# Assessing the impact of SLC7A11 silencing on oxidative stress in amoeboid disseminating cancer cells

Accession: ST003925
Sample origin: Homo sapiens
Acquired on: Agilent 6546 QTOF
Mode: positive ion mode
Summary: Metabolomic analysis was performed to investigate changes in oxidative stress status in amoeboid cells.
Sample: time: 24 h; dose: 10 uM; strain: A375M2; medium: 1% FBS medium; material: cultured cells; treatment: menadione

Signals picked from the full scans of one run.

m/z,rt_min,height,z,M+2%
217.116,7.35,1.5e4,-,-
146.080,7.35,7.6e3,-,-
327.128,7.35,5.8e3,-,-
127.062,7.37,1.7e4,-,-
159.064,7.37,9.0e3,-,-
410.273,7.37,8.2e3,-,-
158.043,7.37,6.4e3,-,-
165.030,7.39,2.7e4,-,-
109.004,7.39,1.4e4,-,-
182.056,7.39,1.2e4,-,-
455.026,7.39,8.3e3,-,-
279.064,7.39,7.3e3,-,-
202.015,7.39,5.3e3,-,-
269.055,7.40,2.5e4,1,-
504.210,7.40,1.4e4,1,-
291.098,7.40,9.7e3,-,-
385.217,7.40,8.7e3,-,-
285.019,7.40,6.7e3,-,-
460.982,7.40,6.2e3,-,-
759.114,7.42,2.7e4,1,-
131.052,7.42,1.1e4,-,-
442.237,7.42,8.9e3,-,-
535.195,7.42,8.7e3,1,-
256.111,7.42,8.4e3,-,-
138.053,7.42,7.2e3,-,-
186.057,7.42,6.6e3,-,-
662.978,7.44,2.4e4,1,-
471.038,7.44,1.8e4,1,-
567.176,7.44,1.6e4,1,-
524.962,7.44,1.5e4,1,-
182.043,7.44,1.4e4,-,-
781.092,7.44,1.3e4,1,-
296.120,7.44,1.3e4,-,-
493.029,7.44,1.3e4,1,-
108.043,7.44,1.2e4,-,-
249.053,7.44,1.1e4,-,-
589.167,7.44,9.4e3,-,-
473.028,7.44,8.3e3,-,-
797.060,7.44,8.3e3,-,-
401.200,7.44,8.1e3,-,-
212.046,7.44,8.0e3,-,-
684.957,7.44,7.5e3,-,-
973.022,7.44,7.1e3,-,-
324.114,7.44,6.4e3,-,-
605.132,7.44,6.0e3,-,-
284.121,7.44,5.8e3,-,-
957.053,7.44,5.7e3,-,-
765.126,7.44,5.6e3,-,-
1069.157,7.44,5.3e3,-,-
352.109,7.45,3.1e4,1,-
376.145,7.45,2.2e4,1,-
508.995,7.45,1.8e4,1,-
148.059,7.45,1.1e4,-,-
228.115,7.45,1.1e4,-,-
354.163,7.45,1.1e4,-,-
300.153,7.45,1.0e4,-,-
265.047,7.45,6.1e3,-,-
515.013,7.45,5.9e3,-,-
787.110,7.45,5.8e3,-,-
121.990,7.45,5.4e3,-,-
194.101,7.45,5.4e3,-,-
668.993,7.45,5.3e3,-,-
497.164,7.47,3.0e4,-,-
529.153,7.47,2.0e4,1,-
700.924,7.47,7.5e3,-,-
237.082,7.47,6.9e3,-,-
262.114,7.47,6.3e3,-,-
333.035,7.47,6.0e3,-,-
219.006,7.47,5.9e3,-,-
232.079,7.47,5.6e3,-,-
243.132,7.49,1.7e4,-,-
545.118,7.49,8.9e3,-,-
199.142,7.49,7.2e3,-,-
260.054,7.50,1.0e4,-,-
721.079,7.50,6.5e3,-,-
172.005,7.50,6.1e3,-,-
106.064,7.50,6.0e3,-,-
127.085,7.50,5.5e3,-,-
218.046,7.52,3.2e4,1,-
160.074,7.52,1.8e4,-,-
153.994,7.52,1.4e4,-,-
339.200,7.52,8.1e3,-,-
331.130,7.52,7.9e3,-,-
230.056,7.54,1.3e4,-,-
126.090,7.54,1.0e4,-,-
418.240,7.54,8.1e3,-,-
254.195,7.54,6.9e3,-,-
217.062,7.54,5.4e3,-,-
169.132,7.55,2.6e4,-,-
122.095,7.55,1.7e4,-,-
271.211,7.55,1.3e4,1,-
198.140,7.55,8.0e3,-,-
372.868,7.55,6.1e3,-,-
545.945,7.55,5.6e3,-,-
198.072,7.57,2.1e4,-,-
304.094,7.57,5.4e3,-,-
286.174,7.59,2.9e4,1,-
185.091,7.59,9.0e3,-,-
225.121,7.59,7.4e3,-,-
269.148,7.59,7.1e3,-,-
328.097,7.59,6.0e3,-,-
402.147,7.59,5.9e3,-,-
530.978,7.59,5.8e3,-,-
700.927,7.60,6.7e3,-,-
247.126,7.60,6.6e3,-,-
346.122,7.60,5.5e3,-,-
419.187,7.62,2.5e4,1,-
154.085,7.62,5.3e3,-,-
252.168,7.64,1.3e4,-,-
216.194,7.64,1.1e4,-,-
345.236,7.64,5.8e3,-,-
495.325,7.65,1.0e4,-,-
266.184,7.65,1.0e4,-,-
384.769,7.65,7.5e3,-,-
258.880,7.65,7.2e3,-,-
319.025,7.67,1.9e4,1,-
428.284,7.67,1.8e4,1,-
470.963,7.67,8.1e3,-,-
137.985,7.67,7.6e3,-,-
136.006,7.67,6.5e3,-,-
430.240,7.67,6.2e3,-,-
158.968,7.67,5.8e3,-,-
392.299,7.67,5.6e3,-,-
102.942,7.67,5.3e3,-,-
448.982,7.69,2.6e4,1,-
624.945,7.69,7.9e3,-,-
303.047,7.69,7.5e3,-,-
362.215,7.69,7.4e3,-,-
254.046,7.69,6.3e3,-,-
218.053,7.70,1.3e4,-,-
117.930,7.70,1.1e4,-,-
429.205,7.70,5.6e3,-,-
243.968,7.70,5.3e3,-,-
198.072,7.72,2.3e4,1,-
497.164,7.72,6.2e3,-,-
140.949,7.74,9.4e3,-,-
136.930,7.74,7.8e3,-,-
252.863,7.74,6.6e3,-,-
271.211,7.75,1.3e4,-,-
303.197,7.75,9.7e3,-,-
200.138,7.75,8.1e3,-,-
118.927,7.75,6.0e3,-,-
282.891,7.75,5.7e3,-,-
236.898,7.77,3.1e4,-,-
102.925,7.77,2.5e4,-,-
116.940,7.77,2.3e4,-,-
418.239,7.77,1.9e4,1,-
428.826,7.77,1.8e4,-,-
180.929,7.77,1.5e4,-,-
214.926,7.77,1.3e4,-,-
239.965,7.77,9.9e3,-,-
434.842,7.77,9.8e3,-,-
186.075,7.77,9.8e3,-,-
196.916,7.77,9.6e3,-,-
252.133,7.77,6.3e3,-,-
210.122,7.77,6.2e3,-,-
302.890,7.77,6.0e3,-,-
298.868,7.79,1.3e4,-,-
374.902,7.79,1.1e4,-,-
109.942,7.79,8.4e3,-,-
521.331,7.79,6.2e3,-,-
450.808,7.79,5.4e3,-,-
196.124,7.80,1.8e4,-,-
492.977,7.82,5.4e3,-,-
142.085,7.84,3.3e4,-,-
167.080,7.84,2.5e4,1,-
455.026,7.84,2.2e4,1,-
169.132,7.84,2.0e4,1,-
503.206,7.84,1.1e4,-,-
279.064,7.84,9.8e3,1,-
264.112,7.84,8.6e3,-,-
153.101,7.84,8.6e3,-,-
630.988,7.84,8.3e3,-,-
396.893,7.84,7.7e3,-,-
116.070,7.84,7.1e3,-,-
325.068,7.84,6.4e3,-,-
176.090,7.84,6.3e3,-,-
168.064,7.84,6.2e3,-,-
439.049,7.84,5.5e3,-,-
519.172,7.84,5.5e3,-,-
477.006,7.85,1.0e4,-,-
369.109,7.85,9.1e3,-,-
444.141,7.85,8.9e3,-,-
266.111,7.85,8.9e3,-,-
165.030,7.85,7.6e3,-,-
101.038,7.85,7.5e3,-,-
429.231,7.85,6.6e3,-,-
492.972,7.85,6.0e3,-,-
148.074,7.85,5.7e3,-,-
167.088,7.87,2.2e4,-,-
105.051,7.87,1.6e4,-,-
106.047,7.87,1.5e4,-,-
423.958,7.87,9.1e3,-,-
117.056,7.87,8.5e3,-,-
279.070,7.87,7.6e3,-,-
336.150,7.87,7.5e3,-,-
106.072,7.87,6.4e3,-,-
465.162,7.89,3.3e4,1,8
487.143,7.89,1.3e4,1,-
417.942,7.89,8.6e3,-,-
102.090,7.89,8.6e3,-,-
188.067,7.90,2.1e4,1,-
112.111,7.90,1.7e4,-,-
200.090,7.90,1.2e4,1,-
449.221,7.90,7.7e3,-,-
126.935,7.90,7.3e3,-,-
357.973,7.90,6.7e3,-,-
469.005,7.90,6.5e3,-,-
217.103,7.92,2.5e4,-,-
210.048,7.92,1.6e4,1,-
401.976,7.92,1.5e4,1,-
204.033,7.92,1.5e4,-,-
289.685,7.92,1.1e4,2,-
364.017,7.92,8.0e3,1,-
321.225,7.92,6.7e3,-,-
577.937,7.92,6.2e3,-,-
234.059,7.92,6.1e3,-,-
610.387,7.92,5.6e3,1,-
456.824,7.92,5.5e3,-,-
250.037,7.92,5.5e3,-,-
245.184,7.92,5.5e3,-,-
122.086,7.94,2.5e4,-,-
242.915,7.94,1.3e4,-,-
104.048,7.94,7.7e3,-,-
262.114,7.94,7.1e3,-,-
600.343,7.94,5.4e3,-,-
423.141,7.95,1.5e4,-,-
442.331,7.95,8.2e3,-,-
441.329,7.97,3.3e4,1,-
258.072,7.97,3.0e4,-,-
128.001,7.97,2.4e4,-,-
242.083,7.97,1.4e4,-,-
418.048,7.97,1.4e4,1,-
609.988,7.97,1.4e4,1,-
653.949,7.97,8.3e3,-,-
116.033,7.97,7.9e3,-,-
418.061,7.97,6.7e3,-,-
615.995,7.97,5.5e3,-,-
453.279,7.97,5.4e3,-,-
483.188,7.99,2.8e4,1,-
456.006,7.99,2.7e4,-,-
653.134,7.99,1.6e4,-,-
478.175,7.99,1.2e4,1,-
440.040,7.99,1.2e4,-,-
675.113,7.99,1.0e4,-,-
499.153,7.99,8.1e3,-,-
462.024,7.99,7.4e3,-,-
277.092,7.99,6.7e3,-,-
691.081,7.99,6.6e3,-,-
137.985,7.99,6.0e3,-,-
299.059,7.99,6.0e3,-,-
174.147,8.00,1.3e4,-,-
631.968,8.00,1.2e4,-,-
256.152,8.00,6.4e3,-,-
228.119,8.00,5.8e3,-,-
471.972,8.02,1.6e4,-,-
328.268,8.02,1.4e4,-,-
477.989,8.02,9.7e3,-,-
185.098,8.02,9.6e3,-,-
293.042,8.02,9.3e3,-,-
360.137,8.02,8.2e3,-,-
341.910,8.02,7.4e3,-,-
647.935,8.02,7.2e3,-,-
150.021,8.02,7.0e3,-,-
326.049,8.02,5.7e3,-,-
768.531,8.04,3.4e4,1,-
124.075,8.04,2.4e4,-,-
384.769,8.04,2.2e4,1,-
129.138,8.04,1.5e4,-,-
224.087,8.04,1.5e4,1,-
465.125,8.04,1.2e4,-,-
353.215,8.04,9.5e3,-,-
320.119,8.04,9.1e3,-,-
529.381,8.04,8.4e3,-,-
182.104,8.04,8.3e3,-,-
160.096,8.04,7.5e3,-,-
495.325,8.04,7.4e3,-,-
261.089,8.04,7.4e3,-,-
246.131,8.04,7.3e3,-,-
200.058,8.04,7.0e3,-,-
153.980,8.04,6.4e3,-,-
156.100,8.04,6.2e3,-,-
490.156,8.04,6.1e3,-,-
420.039,8.04,6.0e3,-,-
477.099,8.05,1.7e4,-,-
823.007,8.05,1.2e4,-,-
669.025,8.05,1.1e4,-,-
653.060,8.05,1.1e4,-,-
385.241,8.05,9.3e3,-,-
521.330,8.05,5.7e3,-,-
153.051,8.05,5.6e3,-,-
112.036,8.05,5.5e3,-,-
690.191,8.07,2.3e4,-,-
631.070,8.07,1.2e4,-,-
909.225,8.07,9.8e3,-,-
1064.206,8.07,8.5e3,-,-
649.044,8.07,7.3e3,-,-
276.130,8.07,6.4e3,-,-
905.210,8.09,1.1e4,-,-
510.172,8.09,8.1e3,-,-
1043.226,8.09,7.8e3,-,-
384.193,8.09,6.8e3,-,-
269.054,8.10,2.9e4,1,-
313.083,8.10,2.1e4,-,-
1336.339,8.10,1.1e4,-,-
153.064,8.10,1.0e4,-,-
1386.371,8.10,8.5e3,-,-
259.036,8.10,7.6e3,-,-
1602.943,8.10,6.7e3,-,-
162.021,8.10,6.7e3,-,-
267.090,8.12,1.6e4,-,-
239.083,8.12,1.5e4,-,-
107.059,8.12,9.1e3,-,-
114.000,8.12,8.3e3,-,-
108.043,8.12,8.1e3,-,-
1308.879,8.12,7.2e3,-,-
433.507,8.12,7.1e3,-,-
129.994,8.12,6.9e3,-,-
332.106,8.12,6.1e3,-,-
434.089,8.12,5.7e3,-,-
1065.184,8.12,5.6e3,-,-
433.550,8.12,5.5e3,2,-
1041.226,8.14,3.5e4,1,-
468.278,8.14,3.2e4,1,-
383.189,8.14,2.6e4,-,-
102.090,8.14,2.3e4,-,-
199.069,8.14,1.7e4,-,-
1080.175,8.14,1.2e4,1,-
561.192,8.14,9.7e3,1,-
252.168,8.15,2.9e4,-,-
360.199,8.15,1.5e4,-,-
277.116,8.15,1.4e4,1,-
129.073,8.15,8.2e3,-,-
213.534,8.15,7.9e3,-,-
410.096,8.15,7.9e3,-,-
354.163,8.15,7.5e3,-,-
1495.330,8.15,7.3e3,1,-
471.202,8.15,7.3e3,-,-
1385.892,8.15,7.1e3,-,-
398.096,8.15,6.4e3,-,-
469.360,8.15,5.4e3,-,-
160.031,8.15,5.3e3,-,-
169.096,8.17,1.9e4,-,-
259.105,8.17,1.1e4,1,-
537.182,8.17,1.0e4,-,-
295.072,8.17,7.7e3,-,-
266.184,8.17,6.3e3,-,-
144.064,8.17,6.3e3,-,-
434.083,8.17,5.4e3,3,-
376.114,8.19,3.4e4,1,-
433.460,8.19,1.1e4,3,-
433.484,8.19,9.4e3,3,-
1385.371,8.19,9.1e3,2,-
181.059,8.19,8.0e3,-,-
295.138,8.19,7.7e3,-,-
102.054,8.19,6.2e3,-,-
1297.893,8.20,1.8e4,1,23
1298.892,8.20,1.5e4,2,-
247.073,8.20,1.3e4,-,-
231.042,8.20,8.3e3,-,-
187.052,8.20,7.2e3,-,-
112.021,8.20,7.2e3,-,-
1601.433,8.20,6.3e3,2,-
266.093,8.20,5.8e3,-,-
312.112,8.20,5.6e3,-,-
172.041,8.20,5.6e3,-,-
433.663,8.20,5.5e3,-,-
1308.380,8.20,5.4e3,2,-
257.074,8.20,5.4e3,-,-
179.047,8.20,5.3e3,-,-
188.036,8.20,5.3e3,-,-
768.531,8.22,2.5e4,1,-
230.046,8.22,2.3e4,1,-
258.089,8.22,1.9e4,-,-
1513.453,8.22,1.9e4,2,-
259.072,8.22,1.8e4,-,-
128.033,8.22,1.7e4,-,-
1319.369,8.22,1.4e4,1,-
129.065,8.22,1.2e4,-,-
433.432,8.22,1.0e4,3,-
145.059,8.22,8.2e3,-,-
156.010,8.22,7.7e3,-,-
433.445,8.22,7.6e3,2,-
1316.363,8.22,6.2e3,2,-
433.591,8.22,6.2e3,3,-
1386.871,8.22,5.9e3,-,-
433.668,8.22,5.8e3,-,-
130.031,8.22,5.4e3,-,-
202.051,8.24,3.4e4,-,-
127.061,8.24,2.8e4,-,-
866.323,8.24,1.7e4,1,-
142.031,8.24,1.5e4,-,-
307.102,8.24,8.3e3,-,-
433.717,8.24,5.7e3,-,-
130.049,8.25,3.4e4,1,-
441.329,8.25,3.4e4,1,-
433.382,8.25,3.1e4,-,-
1473.353,8.25,1.9e4,1,38
433.408,8.25,1.3e4,-,-
233.057,8.25,1.1e4,-,-
